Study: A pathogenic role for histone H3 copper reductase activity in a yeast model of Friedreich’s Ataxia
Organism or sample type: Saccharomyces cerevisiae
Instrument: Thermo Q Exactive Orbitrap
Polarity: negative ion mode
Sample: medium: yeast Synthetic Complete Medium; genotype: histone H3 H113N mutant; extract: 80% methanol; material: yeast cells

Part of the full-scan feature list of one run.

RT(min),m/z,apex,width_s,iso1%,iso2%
5.24,149.0396,1.9e5,25,-,-
5.24,498.1953,1.8e5,20,-,-
5.24,203.0069,1.4e5,17,-,-
5.24,332.1099,1.3e5,28,-,-
5.24,487.1790,8.8e4,14,-,-
5.24,211.1084,6.8e4,65,-,-
5.29,121.0495,1.4e6,20,5,-
5.29,230.1141,1.3e6,25,11,-
5.29,100.0392,5.5e5,31,-,-
5.29,148.0364,4.9e5,25,-,-
5.29,189.0873,4.6e5,37,-,-
5.29,355.1245,4.4e5,26,16,-
5.29,216.0984,4.1e5,23,-,-
5.29,148.0476,3.5e5,28,-,-
5.29,116.0493,3.5e5,23,-,-
5.29,302.1357,3.5e5,17,-,-
5.29,251.1148,3.1e5,37,-,-
5.29,215.1030,2.9e5,34,-,-
5.29,148.0675,2.8e5,20,-,-
5.29,308.0984,2.7e5,26,27,102
5.29,277.0862,2.5e5,23,-,-
5.29,231.0769,2.4e5,23,-,-
5.29,352.1338,2.2e5,11,-,-
5.29,161.0080,1.9e5,59,-,-
5.29,480.2937,1.8e5,34,-,-
5.29,369.1334,1.8e5,14,-,-
5.29,195.0503,1.7e5,32,-,-
5.29,205.0283,1.5e5,28,-,-
5.29,279.0888,1.5e5,11,-,-
5.29,337.0708,1.4e5,28,-,-
5.29,312.1563,1.3e5,26,-,-
5.29,352.1625,1.2e5,18,-,-
5.29,148.0526,1.2e5,25,-,-
5.29,422.1603,1.2e5,17,-,-
5.29,367.1356,1.1e5,40,-,-
5.29,359.1569,9.8e4,17,-,-
5.29,159.0917,8.9e4,23,-,-
5.29,189.0953,7.5e4,14,-,-
5.34,219.0980,1.0e6,23,10,-
5.34,407.1723,8.1e5,17,23,-
5.34,148.0612,6.8e5,18,-,-
5.34,128.0492,5.9e5,20,-,-
5.34,402.1516,5.3e5,17,21,-
5.34,349.1249,5.1e5,17,17,-
5.34,322.1141,4.6e5,20,22,-
5.34,510.1586,4.2e5,14,-,-
5.34,203.1113,3.2e5,9,-,-
5.34,185.0211,2.4e5,23,-,-
5.34,204.0795,2.2e5,23,-,-
5.34,399.1882,1.9e5,23,-,-
5.34,461.1888,1.9e5,17,-,-
5.34,332.1250,1.8e5,17,-,-
5.34,203.1215,1.8e5,14,-,-
5.34,258.0814,1.7e5,17,-,-
5.34,484.1665,1.7e5,17,-,-
5.34,142.0650,1.6e5,20,-,-
5.34,225.0644,1.6e5,17,-,-
5.34,493.1451,1.5e5,11,-,-
5.34,183.0766,1.5e5,29,-,-
5.34,682.2513,1.3e5,11,-,-
5.34,541.1899,1.1e5,11,-,-
5.34,288.1199,8.9e4,20,-,-
5.34,318.1292,6.3e4,23,-,-
5.34,358.1730,6.3e4,15,-,-
5.34,174.0588,6.0e4,26,-,-
5.39,336.1047,1.3e6,15,11,-
5.39,260.1039,7.9e5,26,-,-
5.39,446.1681,5.8e5,15,-,-
5.39,414.1702,5.2e5,18,21,-
5.39,274.1045,4.8e5,20,-,-
5.39,418.1201,3.5e5,14,-,-
5.39,137.0444,3.0e5,26,-,-
5.39,273.1093,3.0e5,26,-,-
5.39,256.0673,3.0e5,23,-,-
5.39,240.0358,2.4e5,18,-,-
5.39,429.1267,2.0e5,18,-,-
5.39,249.0878,1.7e5,20,-,-
5.39,477.1989,1.6e5,14,-,-
5.39,511.1417,1.2e5,35,-,-
5.39,319.1144,1.1e5,20,-,-
5.39,430.1576,1.1e5,18,-,-
5.39,223.0568,9.4e4,17,-,-
5.39,258.1458,7.2e4,23,-,-
5.43,283.0782,9.9e5,40,10,27
5.43,371.1206,4.6e5,15,-,-
5.43,127.9951,3.6e5,29,-,-
5.43,305.0737,2.6e5,12,-,-
5.43,310.0889,1.7e5,26,-,-
5.43,354.1068,1.6e5,15,-,-
5.43,376.0997,1.4e5,23,-,-
5.43,452.2878,1.2e5,40,-,-
5.43,337.0997,9.5e4,34,-,-
5.43,380.1212,7.0e4,20,-,-
5.43,270.0733,6.1e4,18,-,-
5.48,317.1254,2.3e5,34,-,-
5.48,110.0347,2.0e5,20,-,-
5.48,193.0712,1.6e5,26,-,-
5.48,365.1289,1.1e5,20,-,-
5.48,320.1725,7.9e4,12,-,-
5.48,253.2171,6.8e4,20,-,-
5.48,403.1103,5.8e4,20,-,-
5.53,288.0837,1.1e6,20,10,-
5.53,132.0654,4.2e5,26,-,-
5.53,352.0897,1.6e5,17,-,-
5.53,274.1409,5.8e4,26,-,-
5.53,315.1669,5.4e4,12,-,-
5.53,429.0912,4.7e4,17,-,-
5.58,440.1421,9.6e5,14,18,-
5.58,259.0682,4.2e5,20,-,-
5.58,383.1546,3.3e5,20,-,-
5.58,686.1415,3.0e5,14,-,-
5.58,137.0445,2.6e5,54,-,-
5.58,235.0721,1.8e5,32,-,-
5.58,491.1630,1.4e5,12,-,-
5.58,292.1666,1.4e5,17,-,-
5.58,242.9632,1.2e5,8,-,-
5.58,463.1679,1.1e5,26,-,-
5.58,197.0691,7.6e4,23,-,-
5.58,486.1490,7.3e4,17,-,-
5.58,110.0711,6.9e4,17,-,-
5.58,426.1264,6.2e4,23,-,-
5.58,196.0422,5.6e4,12,-,-
5.63,487.1315,1.5e6,20,19,5
5.63,452.0979,4.3e5,29,20,-
5.63,454.1499,3.0e5,23,-,-
5.63,116.0830,2.8e5,23,-,-
5.63,394.0866,2.4e5,23,-,-
5.63,243.1007,2.2e5,17,-,-
5.63,157.0607,2.0e5,14,-,-
5.63,390.1153,1.4e5,26,-,-
5.63,443.1069,1.1e5,23,-,-
5.63,509.1137,7.3e4,11,-,-
5.63,146.0811,6.5e4,23,-,-
5.63,243.0416,6.3e4,11,-,-
5.63,331.1776,5.4e4,12,-,-
5.68,372.1047,9.6e5,26,16,-
5.68,128.0531,3.3e5,28,-,-
5.68,244.0592,2.7e5,23,-,-
5.68,228.9691,1.5e5,63,-,-
5.68,411.1269,1.2e5,29,-,-
5.68,265.0440,9.1e4,20,-,-
5.68,215.1396,8.5e4,11,-,-
5.68,477.1471,8.0e4,17,-,-
5.68,453.1239,6.8e4,11,-,-
5.68,388.0997,6.1e4,20,-,-
5.68,230.9663,6.1e4,29,-,-
5.68,404.3095,4.2e4,20,-,-
5.72,431.1416,1.2e6,29,18,-
5.72,128.0301,4.7e5,17,-,-
5.72,243.0749,2.6e5,23,-,-
5.72,362.1205,1.8e5,20,-,-
5.72,341.0387,1.2e5,23,-,-
5.72,341.2191,8.3e4,14,-,-
5.72,140.0341,5.8e4,20,-,-
5.72,205.0646,4.7e4,17,-,-
5.72,301.1404,4.0e4,20,-,-
5.72,155.0816,3.6e4,20,-,-
5.77,399.0791,1.4e6,26,15,-
5.77,418.1466,8.7e5,20,18,-
5.77,128.0393,6.9e5,74,-,-
5.77,116.0553,5.4e5,25,-,-
5.77,128.0142,4.5e5,17,-,-
5.77,128.0540,3.9e5,20,-,-
5.77,116.0529,3.8e5,20,-,-
5.77,116.1032,3.3e5,25,-,-
5.77,116.0870,3.0e5,22,-,-
5.77,396.1231,2.8e5,14,-,-
5.77,339.1227,2.2e5,34,-,-
5.77,328.0394,1.8e5,17,-,-
5.77,358.0922,1.5e5,99,-,-
5.77,106.0398,1.5e5,11,-,-
5.77,279.0598,1.4e5,29,-,-
5.77,335.1544,1.2e5,14,-,-
5.77,279.0840,1.2e5,17,-,-
5.77,341.1197,1.2e5,20,-,-
5.77,183.0403,1.0e5,20,-,-
5.77,440.1284,9.6e4,17,-,-
5.77,116.0634,9.5e4,22,-,-
5.77,213.0124,9.3e4,20,-,-
5.77,150.0161,7.6e4,29,-,-
5.77,517.1456,7.6e4,14,-,-
5.77,234.0809,6.9e4,25,-,-
5.77,445.2201,6.8e4,17,-,-
5.77,387.2361,6.6e4,20,-,-
5.77,143.0702,6.4e4,26,-,-
5.77,530.2577,5.5e4,14,-,-
5.77,338.0967,5.2e4,20,-,-
5.82,128.0502,9.4e5,20,-,-
5.82,192.0692,8.1e5,29,-,-
5.82,128.0184,8.0e5,51,-,-
5.82,127.9959,6.6e5,20,-,-
5.82,255.1712,4.8e5,32,13,-
5.82,273.0761,4.5e5,25,-,-
5.82,191.0302,3.9e5,20,-,-
5.82,128.0164,3.2e5,25,-,-
5.82,128.0405,2.7e5,23,-,-
5.82,389.0949,2.3e5,20,-,-
5.82,128.0436,1.9e5,14,-,-
5.82,116.0786,1.6e5,14,-,-
5.82,259.0547,1.4e5,17,-,-
